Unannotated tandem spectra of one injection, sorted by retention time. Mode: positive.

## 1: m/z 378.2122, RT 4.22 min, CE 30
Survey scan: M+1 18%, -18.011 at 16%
(55.0541 50)
(57.0334 69)
(97.0650 100)
(99.0443 64)
(111.0798 42)
(115.0755 74)
(123.0814 41)
(141.0914 48)
(184.0733 89)

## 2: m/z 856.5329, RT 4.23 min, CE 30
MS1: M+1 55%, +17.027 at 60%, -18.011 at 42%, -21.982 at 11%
(184.0732 100)
(185.0768 4)
(673.4438 3)
(856.5416 2)

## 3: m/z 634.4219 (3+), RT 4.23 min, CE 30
(184.0731 51)
(184.1692 21)
(202.1064 16)
(325.7222 16)
(334.7274 19)
(375.7666 27)
(476.3172 35)
(476.8181 21)
(634.4202 100)
(868.5526 24)

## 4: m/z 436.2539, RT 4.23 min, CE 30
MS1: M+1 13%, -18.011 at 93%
(54.9170 83)
(83.0854 100)
(184.0727 94)
(185.8573 95)
(217.1803 91)

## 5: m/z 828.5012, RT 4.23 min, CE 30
(184.0731 100)
(185.0764 3)

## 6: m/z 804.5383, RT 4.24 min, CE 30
(86.0965 4)
(124.9997 2)
(184.0731 100)
(185.0763 4)

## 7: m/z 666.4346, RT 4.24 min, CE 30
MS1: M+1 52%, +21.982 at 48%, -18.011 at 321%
(104.0434 8)
(114.1272 9)
(119.0854 9)
(184.0733 100)

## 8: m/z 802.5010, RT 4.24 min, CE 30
(86.0963 3)
(184.0731 100)
(185.0772 4)

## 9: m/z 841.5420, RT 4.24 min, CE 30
(184.0731 100)
(185.0766 9)

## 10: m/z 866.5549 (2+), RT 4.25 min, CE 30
(166.1588 12)
(184.0731 19)
(184.1693 34)
(202.1071 16)
(216.1227 40)
(285.1811 15)
(298.2010 13)
(715.9608 11)
(759.4949 12)
(866.5557 100)

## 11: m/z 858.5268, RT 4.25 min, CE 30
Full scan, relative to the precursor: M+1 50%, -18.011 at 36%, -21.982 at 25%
(124.9995 3)
(184.0732 100)
(185.0766 2)

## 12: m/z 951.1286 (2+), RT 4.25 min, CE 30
(166.1586 16)
(184.1693 62)
(285.1811 16)
(385.2686 18)
(759.4935 14)
(759.9955 15)
(800.5344 16)
(801.0346 18)
(951.1279 100)
(952.6320 15)

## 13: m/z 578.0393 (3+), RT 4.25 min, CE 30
(202.1075 32)
(216.1230 45)
(284.6833 33)
(285.1831 23)
(334.7283 28)
(391.7429 25)
(485.2848 24)
(506.6660 34)
(507.0002 31)
(578.0396 100)

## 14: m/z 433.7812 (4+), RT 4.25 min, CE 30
(184.1330 50)
(202.1073 100)
(250.1555 28)
(284.6849 49)
(285.1867 38)
(380.2529 51)
(384.7331 34)
(433.7831 44)
(435.2815 29)
(585.3716 36)

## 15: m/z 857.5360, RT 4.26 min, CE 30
(125.0001 2)
(184.0730 100)
(185.0764 7)

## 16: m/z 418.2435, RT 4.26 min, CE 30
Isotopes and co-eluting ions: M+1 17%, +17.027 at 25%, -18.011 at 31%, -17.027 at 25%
(81.5426 49)
(88.1119 100)
(109.1014 54)
(162.3844 55)

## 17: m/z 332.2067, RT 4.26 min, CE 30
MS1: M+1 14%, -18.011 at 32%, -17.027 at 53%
(101.0602 52)
(119.9986 43)
(125.0942 49)
(169.0858 100)
(278.1364 53)
(332.2090 89)

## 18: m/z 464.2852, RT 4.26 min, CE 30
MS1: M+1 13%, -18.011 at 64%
(77.9595 73)
(88.1123 100)
(129.1225 78)
(133.1485 84)
(147.1143 69)
(373.3216 78)

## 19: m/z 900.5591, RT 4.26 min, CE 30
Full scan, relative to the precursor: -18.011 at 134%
(104.1075 2)
(166.1591 3)
(184.0732 100)
(185.0773 3)
(717.4744 3)
(864.5613 4)

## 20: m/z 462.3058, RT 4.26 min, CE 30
(51.6322 51)
(84.4081 55)
(88.1117 100)
(88.9257 66)
(89.5392 47)
(93.8861 62)
(114.1861 52)
(222.7169 52)

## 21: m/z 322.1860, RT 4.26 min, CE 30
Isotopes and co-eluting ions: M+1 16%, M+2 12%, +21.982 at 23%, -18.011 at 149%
(65.4074 89)
(66.2440 100)
(115.0741 73)
(147.8034 84)
(196.2274 74)

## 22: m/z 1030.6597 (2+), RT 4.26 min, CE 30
(166.1594 12)
(184.1698 10)
(202.1085 10)
(216.1228 23)
(260.1480 6)
(298.2020 8)
(385.2707 9)
(923.6143 5)
(1030.6580 100)
(1877.1311 9)

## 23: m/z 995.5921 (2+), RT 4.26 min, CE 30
(166.1593 26)
(202.1075 37)
(216.1229 100)
(284.6824 22)
(285.1833 22)
(298.2021 34)
(360.1653 19)
(367.2618 19)
(995.5859 87)
(1693.9923 20)

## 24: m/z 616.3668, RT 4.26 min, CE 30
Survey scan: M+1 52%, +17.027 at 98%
(68.1666 48)
(85.2228 39)
(130.7025 48)
(133.0865 43)
(137.5769 47)
(184.0733 100)
(575.0605 55)

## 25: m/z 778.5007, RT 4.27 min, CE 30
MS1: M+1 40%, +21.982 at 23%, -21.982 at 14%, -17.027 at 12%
(86.0964 4)
(184.0731 100)
(185.0768 5)

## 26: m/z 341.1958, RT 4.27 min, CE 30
(68.9178 90)
(155.1997 93)
(241.0786 100)
(339.3485 98)

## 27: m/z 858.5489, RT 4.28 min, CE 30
(124.9995 2)
(184.0732 100)
(185.0766 3)

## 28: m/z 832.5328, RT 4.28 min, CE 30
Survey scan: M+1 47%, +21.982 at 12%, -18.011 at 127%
(184.0732 100)
(185.0762 4)
(649.4440 3)

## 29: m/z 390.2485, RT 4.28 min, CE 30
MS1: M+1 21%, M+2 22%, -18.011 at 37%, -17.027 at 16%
(57.9497 40)
(60.4095 43)
(73.6023 42)
(135.7579 42)
(149.0232 100)
(184.0738 83)

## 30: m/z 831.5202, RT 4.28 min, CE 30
(123.1168 2)
(124.9998 2)
(184.0732 100)
(185.0769 10)
(202.1081 3)
(216.1233 2)

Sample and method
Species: Caenorhabditis elegans
Acquired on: Thermo Orbitrap ID-X Tribrid
Study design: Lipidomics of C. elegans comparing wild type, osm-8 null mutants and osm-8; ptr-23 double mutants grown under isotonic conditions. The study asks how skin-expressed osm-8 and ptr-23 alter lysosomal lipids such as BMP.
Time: day 1 adult
Genotype: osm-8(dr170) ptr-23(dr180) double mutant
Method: positive mode lipidomics, C18
Medium: NGM plates with OP50, 51 mM NaCl
Material: whole worms (day 1 adults)
Study: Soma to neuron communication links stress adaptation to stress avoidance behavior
